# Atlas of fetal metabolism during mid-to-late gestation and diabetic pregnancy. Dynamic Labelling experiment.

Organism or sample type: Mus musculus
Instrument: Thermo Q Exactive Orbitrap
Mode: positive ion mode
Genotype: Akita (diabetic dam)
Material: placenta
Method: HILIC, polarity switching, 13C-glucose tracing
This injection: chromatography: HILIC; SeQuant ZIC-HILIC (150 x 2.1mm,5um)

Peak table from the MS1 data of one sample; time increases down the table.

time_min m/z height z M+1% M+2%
24.93 153.102 2.3e3 - - -
24.98 667.791 7.2e3 - - -
24.98 822.738 3.9e3 - - -
24.98 274.925 3.2e3 - - -
24.98 136.112 2.9e3 - - -
24.98 121.065 2.7e3 - - -
24.98 212.164 2.6e3 - - -
24.98 462.818 2.6e3 - - -
25.04 95.086 8.8e4 - - -
25.04 354.209 3.2e3 - - -
25.04 404.433 3.1e3 - - -
25.04 101.079 3.0e3 - - -
25.10 482.403 3.9e3 - - -
25.10 140.069 3.6e3 - - -
25.10 272.257 3.3e3 - - -
25.10 361.032 3.1e3 - - -
25.15 128.958 4.0e4 - - -
25.15 100.040 3.4e3 - - -
25.15 855.763 2.5e3 - - -
25.15 169.133 2.1e3 - - -
25.21 554.812 2.7e3 - - -
25.27 212.090 7.2e3 - - -
25.27 301.140 3.8e3 - - -
25.33 274.894 3.6e3 - - -
25.33 866.758 3.5e3 - - -
25.33 406.221 3.1e3 - - -
25.33 139.086 3.0e3 - - -
25.33 128.974 3.0e3 - - -
25.33 240.170 3.0e3 - - -
25.33 112.129 3.0e3 - - -
25.33 445.118 2.6e3 - - -
25.39 241.215 3.3e3 - - -
25.39 255.231 3.2e3 - - -
25.39 198.185 2.8e3 - - -
25.39 700.764 2.7e3 - - -
25.39 252.996 2.6e3 - - -
25.44 815.744 3.8e3 - - -
25.44 274.925 3.0e3 - - -
25.50 96.081 3.3e3 - - -
25.50 175.148 3.0e3 - - -
25.50 134.071 2.8e3 - - -
25.55 112.099 4.5e3 - - -
25.55 729.790 4.1e3 - - -
25.55 171.100 3.9e3 - - -
25.55 447.346 3.4e3 - - -
25.55 96.045 3.2e3 - - -
25.55 361.032 2.9e3 - - -
25.55 568.782 2.6e3 - - -
25.61 112.108 3.7e4 - - -
25.61 157.085 3.4e3 - - -
25.61 172.169 3.3e3 - - -
25.61 835.755 3.1e3 - - -
25.61 215.164 3.1e3 - - -
25.61 446.425 3.1e3 - - -
25.61 192.138 2.2e3 - - -
25.67 128.948 3.5e4 - - -
25.67 625.784 5.6e3 - - -
25.67 762.763 4.7e3 - - -
25.67 813.772 3.7e3 - - -
25.67 299.305 3.6e3 - - -
25.67 888.737 3.2e3 - - -
25.67 103.956 3.2e3 - - -
25.67 169.097 2.8e3 - - -
25.73 128.969 6.0e3 - - -
25.73 128.964 5.6e3 - - -
25.73 300.201 3.1e3 - - -
25.73 529.923 3.0e3 - - -
25.73 488.415 2.6e3 - - -
25.78 112.125 5.5e3 - - -
25.78 910.718 4.5e3 - - -
25.78 634.818 3.4e3 - - -
25.78 507.978 3.1e3 - - -
25.78 249.184 2.8e3 - - -
25.78 115.087 2.7e3 - - -
25.84 718.799 3.7e3 - - -
25.84 229.199 2.2e3 - - -
25.90 230.247 2.0e4 1 19 -
25.90 711.753 5.2e3 - - -
25.90 950.735 3.3e3 - - -
25.90 128.932 2.8e3 - - -
25.90 272.257 2.6e3 - - -
25.96 144.982 4.4e4 - - -
25.96 659.775 3.5e3 - - -
26.02 185.117 3.6e3 - - -
26.02 117.070 3.1e3 - - -
26.02 275.257 3.0e3 - - -
26.02 112.129 2.9e3 - - -
26.07 445.118 3.3e3 - - -
26.07 112.095 3.2e3 - - -
26.07 225.184 2.7e3 - - -
26.07 199.096 2.3e3 - - -
26.12 112.124 3.6e3 - - -
26.12 154.044 3.6e3 - - -
26.12 771.781 3.4e3 - - -
26.12 112.207 2.5e3 - - -
26.19 554.812 3.0e3 - - -
26.19 169.133 2.6e3 - - -
26.19 137.071 2.5e3 - - -
26.19 447.346 2.4e3 - - -
26.24 866.725 3.8e3 - - -
26.24 824.763 3.5e3 - - -
26.24 137.025 2.4e3 - - -
26.30 112.121 5.1e3 - - -
26.30 552.388 3.4e3 - - -
26.30 412.319 3.1e3 - - -
26.30 166.086 2.5e3 - - -
26.35 232.040 3.4e3 - - -
26.35 170.950 2.7e3 - - -
26.41 101.079 2.7e3 - - -
26.41 167.143 2.3e3 - - -
26.41 331.001 2.1e3 - - -
26.47 507.978 2.7e3 - - -
26.47 140.070 2.4e3 - - -
26.47 678.783 2.3e3 - - -
26.58 202.216 8.5e3 - - -
26.58 822.738 4.0e3 - - -
26.58 252.996 2.6e3 - - -
26.58 452.319 2.5e3 - - -
26.64 128.949 2.5e4 - - -
26.64 234.912 4.1e3 - - -
26.64 88.040 3.1e3 - - -
26.64 813.772 3.1e3 - - -
26.64 112.017 2.4e3 - - -
26.64 272.257 2.2e3 - - -
26.70 370.185 3.2e3 - - -
26.70 242.157 3.1e3 - - -
26.70 171.102 2.8e3 - - -
26.70 206.024 2.3e3 - - -
26.76 112.099 4.4e3 - - -
26.76 136.105 3.6e3 - - -
26.76 157.085 3.4e3 - - -
26.76 261.159 3.0e3 - - -
26.76 700.764 2.5e3 - - -
26.76 213.036 2.3e3 - - -
26.81 304.299 4.2e3 - - -
26.81 136.087 2.6e3 - - -
26.81 118.068 2.3e3 - - -
26.87 709.781 2.3e3 - - -
26.93 112.108 3.8e4 - - -
26.93 716.730 3.1e3 - - -
26.93 215.094 3.1e3 - - -
26.93 206.066 2.8e3 - - -
26.93 537.164 2.5e3 - - -
26.93 144.081 2.4e3 - - -
26.98 566.803 3.3e3 - - -
26.98 694.748 3.2e3 - - -
26.98 546.792 3.1e3 - - -
26.98 612.764 2.3e3 - - -
27.03 90.092 4.1e4 - - -
27.03 228.901 4.1e3 - - -
27.03 672.766 2.9e3 - - -
27.03 274.273 1.9e3 - - -
27.09 80.948 1.0e4 - - -
27.09 157.122 2.7e3 - - -
27.15 294.872 9.4e3 - - -
27.15 432.236 1.9e3 - - -
27.20 138.017 2.0e3 - - -
27.26 112.207 2.0e3 - - -
27.31 122.081 2.4e3 - - -
27.37 112.108 3.9e4 - - -
27.37 150.091 2.7e3 - - -
27.37 632.845 2.5e3 - - -
27.37 463.952 2.2e3 - - -
27.42 778.729 2.3e3 - - -
27.42 291.169 2.0e3 - - -
27.48 199.096 2.7e3 - - -
27.48 288.143 2.2e3 - - -
27.54 249.184 2.5e3 - - -
27.59 174.185 2.5e3 - - -
27.65 90.092 3.9e4 - - -
27.65 457.415 3.1e3 - - -
27.70 206.066 2.3e3 - - -
